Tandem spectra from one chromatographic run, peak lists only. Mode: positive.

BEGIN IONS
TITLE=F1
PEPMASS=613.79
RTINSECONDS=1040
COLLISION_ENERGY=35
361.048 92
371.203 114
443.121 999
468.318 98
475.100 99
559.196 105
593.461 219
END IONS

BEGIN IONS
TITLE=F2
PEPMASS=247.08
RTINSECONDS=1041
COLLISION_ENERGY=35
114.975 51
127.016 43
136.983 23
139.045 45
144.906 65
151.077 33
161.012 46
162.906 63
169.006 671
181.042 93
183.082 30
187.034 34
193.025 45
199.036 39
201.105 35
211.023 190
219.076 75
228.998 999
END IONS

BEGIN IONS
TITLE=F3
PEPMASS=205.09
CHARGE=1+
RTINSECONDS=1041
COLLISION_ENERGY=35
96.031 45
96.978 84
108.937 40
113.953 117
114.902 289
125.927 72
127.030 307
139.033 187
144.971 162
146.038 46
150.988 92
156.142 38
157.033 169
162.970 43
168.928 999
175.209 40
177.077 116
187.009 797
END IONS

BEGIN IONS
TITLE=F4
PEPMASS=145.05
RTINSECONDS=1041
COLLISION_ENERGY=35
84.933 52
96.973 24
98.922 203
126.955 999
END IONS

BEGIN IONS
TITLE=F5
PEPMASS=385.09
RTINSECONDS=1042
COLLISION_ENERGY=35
223.073 46
259.007 105
264.907 43
276.961 380
294.891 632
306.962 78
318.937 30
324.989 574
331.022 38
337.047 68
348.360 25
349.107 352
367.087 999
END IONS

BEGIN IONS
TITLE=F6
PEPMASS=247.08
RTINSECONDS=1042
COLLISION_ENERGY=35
114.995 26
126.969 34
132.893 28
138.917 44
150.996 42
165.074 29
168.926 483
181.062 84
183.034 48
187.036 23
192.983 58
199.004 39
201.080 57
203.126 26
204.914 43
211.129 205
219.063 58
229.037 999
END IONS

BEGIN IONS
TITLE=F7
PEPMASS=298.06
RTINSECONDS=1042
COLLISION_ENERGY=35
136.047 110
144.960 35
162.827 69
197.169 23
198.762 28
207.897 528
261.041 55
270.212 25
280.164 999
281.185 20
288.938 635
END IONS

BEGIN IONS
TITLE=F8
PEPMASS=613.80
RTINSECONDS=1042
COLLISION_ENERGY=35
261.092 134
432.743 427
443.105 999
531.978 329
578.379 369
595.410 110
END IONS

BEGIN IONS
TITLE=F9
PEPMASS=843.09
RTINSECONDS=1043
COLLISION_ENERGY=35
337.494 876
641.300 999
END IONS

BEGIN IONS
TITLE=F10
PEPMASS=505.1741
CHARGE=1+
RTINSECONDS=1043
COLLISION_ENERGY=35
289.325 46
291.880 33
319.337 77
325.124 311
326.141 73
335.689 28
355.398 32
370.988 55
401.088 28
443.522 34
445.168 100
445.861 27
476.936 59
486.971 999
488.058 106
492.387 129
END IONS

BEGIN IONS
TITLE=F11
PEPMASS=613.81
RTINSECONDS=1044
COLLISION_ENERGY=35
274.217 999
354.847 175
362.133 637
370.154 583
433.206 937
442.308 389
443.205 189
451.473 223
478.557 334
484.195 173
508.206 452
530.362 213
568.354 844
569.540 205
577.528 398
594.897 182
595.515 678
606.761 255
END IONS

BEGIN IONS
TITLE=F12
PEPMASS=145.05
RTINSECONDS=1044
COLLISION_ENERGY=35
84.865 59
98.964 182
126.898 999
END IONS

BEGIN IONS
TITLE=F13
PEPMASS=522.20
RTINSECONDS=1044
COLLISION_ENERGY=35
289.039 101
325.187 29
360.367 74
384.404 80
432.428 90
467.154 75
468.407 38
475.202 52
486.525 984
487.240 72
504.334 999
END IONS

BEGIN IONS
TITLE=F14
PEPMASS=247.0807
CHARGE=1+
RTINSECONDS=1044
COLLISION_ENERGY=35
103.013 38
126.966 23
138.824 30
140.893 27
145.024 48
150.928 24
162.813 53
169.030 534
174.874 23
180.954 73
182.975 46
192.894 52
199.032 39
201.069 74
205.079 36
210.979 167
219.076 31
229.050 999
END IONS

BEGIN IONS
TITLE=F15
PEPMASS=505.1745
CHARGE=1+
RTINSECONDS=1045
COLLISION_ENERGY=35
261.295 141
289.158 91
325.129 820
343.798 270
364.988 29
370.174 72
375.258 103
397.143 126
421.105 63
458.877 175
460.310 126
469.155 55
469.788 52
486.722 999
487.458 416
END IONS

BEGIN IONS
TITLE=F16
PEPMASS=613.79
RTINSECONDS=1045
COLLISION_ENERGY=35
223.106 208
442.347 995
443.202 999
451.036 198
489.072 111
529.357 160
542.602 102
594.103 111
596.448 177
END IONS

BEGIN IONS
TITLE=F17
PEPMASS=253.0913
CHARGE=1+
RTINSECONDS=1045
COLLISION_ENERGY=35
96.945 54
126.934 93
144.933 33
153.055 30
161.182 34
170.865 38
181.019 43
186.911 123
188.944 119
191.142 57
193.136 95
199.067 162
206.956 190
211.098 38
216.958 612
222.970 65
225.072 75
235.112 999
END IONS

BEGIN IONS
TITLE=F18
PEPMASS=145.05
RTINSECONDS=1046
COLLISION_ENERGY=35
84.871 45
98.881 175
126.905 999
END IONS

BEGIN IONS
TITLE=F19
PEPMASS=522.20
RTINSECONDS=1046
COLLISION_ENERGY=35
214.161 101
269.862 159
289.041 119
323.266 136
324.133 72
325.021 113
341.079 262
342.318 287
360.156 144
421.234 104
434.048 147
450.733 180
485.431 96
486.499 450
487.154 224
504.326 999
505.028 175
510.039 321
END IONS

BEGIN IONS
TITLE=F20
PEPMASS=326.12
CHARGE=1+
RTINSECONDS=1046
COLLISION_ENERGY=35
144.881 40
145.985 60
162.825 75
164.007 79
199.984 39
217.950 21
223.970 23
253.893 45
260.004 125
268.259 91
269.240 364
270.282 30
272.064 208
289.092 124
289.917 999
298.133 24
308.093 186
END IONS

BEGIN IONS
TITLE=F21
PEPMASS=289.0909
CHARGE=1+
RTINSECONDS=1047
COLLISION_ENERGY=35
126.995 210
144.887 77
162.835 41
169.105 94
199.078 98
207.998 75
211.051 148
214.818 35
222.920 158
225.039 67
229.165 43
235.087 52
241.077 53
243.041 165
253.079 393
259.115 59
271.018 999
280.065 123
END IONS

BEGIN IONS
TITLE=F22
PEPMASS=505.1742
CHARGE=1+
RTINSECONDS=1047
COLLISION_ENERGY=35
270.981 39
271.981 155
289.010 95
290.054 44
299.346 71
307.378 94
324.901 536
343.391 53
346.293 73
365.365 41
372.292 76
407.234 41
420.911 172
433.174 59
434.291 71
459.233 87
486.874 999
487.532 423
END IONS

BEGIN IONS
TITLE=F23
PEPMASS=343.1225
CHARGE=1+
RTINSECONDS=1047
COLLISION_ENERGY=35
181.062 145
193.101 74
199.023 73
205.098 63
217.167 66
228.998 112
253.188 72
271.024 316
277.039 89
288.943 506
290.015 126
297.149 111
301.013 79
307.072 340
308.177 55
324.342 339
325.147 999
326.045 173
END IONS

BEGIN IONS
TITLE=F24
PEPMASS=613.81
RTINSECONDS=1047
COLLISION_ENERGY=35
273.127 52
274.002 49
344.691 43
362.302 101
367.401 74
374.121 69
433.337 58
434.421 38
443.309 999
451.073 71
452.141 127
487.037 128
514.125 143
515.381 87
564.978 49
570.516 49
577.304 57
595.250 157
END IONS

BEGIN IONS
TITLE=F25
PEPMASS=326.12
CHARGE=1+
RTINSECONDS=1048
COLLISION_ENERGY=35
127.969 21
144.841 52
162.818 58
163.906 84
236.053 43
241.785 42
253.948 73
268.179 73
269.255 367
270.186 50
271.995 202
289.799 999
308.122 220
END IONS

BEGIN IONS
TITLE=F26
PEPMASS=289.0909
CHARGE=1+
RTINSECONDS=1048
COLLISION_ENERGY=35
116.958 54
126.994 259
144.865 85
162.901 52
169.020 64
198.978 99
208.105 50
211.088 84
223.102 137
225.066 68
229.203 68
234.973 46
241.116 65
243.093 205
253.047 411
261.103 88
271.034 999
280.065 168
END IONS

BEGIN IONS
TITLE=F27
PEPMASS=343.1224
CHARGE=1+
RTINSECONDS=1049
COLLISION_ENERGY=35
154.980 324
181.127 451
199.091 882
207.189 193
225.102 383
227.851 178
237.218 366
241.116 412
271.044 287
281.105 151
287.140 224
296.969 765
306.071 369
307.276 435
315.068 178
324.280 999
325.270 940
327.401 178
END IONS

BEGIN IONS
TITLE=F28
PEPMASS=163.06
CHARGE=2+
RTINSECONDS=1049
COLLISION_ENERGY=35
84.858 45
96.944 59
102.774 31
108.955 22
114.876 92
116.969 752
126.944 113
134.906 129
144.958 999
END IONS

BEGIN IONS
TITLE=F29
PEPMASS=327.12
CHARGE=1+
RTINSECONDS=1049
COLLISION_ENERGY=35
147.031 106
164.959 158
215.016 66
218.949 82
233.018 67
243.158 71
249.168 83
251.051 76
255.061 146
259.988 136
260.917 449
270.735 91
273.075 303
281.146 124
285.120 65
288.952 296
291.112 984
309.075 999
END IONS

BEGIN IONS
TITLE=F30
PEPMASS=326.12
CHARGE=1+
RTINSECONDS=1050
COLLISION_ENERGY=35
144.918 31
145.817 47
162.967 93
163.936 42
217.976 42
241.916 31
247.947 42
254.045 83
259.249 58
259.931 118
268.193 100
269.153 318
270.190 64
272.080 271
280.174 36
289.211 185
289.916 999
307.986 260
END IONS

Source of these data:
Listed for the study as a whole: food metagenome, blank sample
Mass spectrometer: LTQ-FT (Thermo Fisher Scientific)
Run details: food: Honey; organism: food metagenome
Data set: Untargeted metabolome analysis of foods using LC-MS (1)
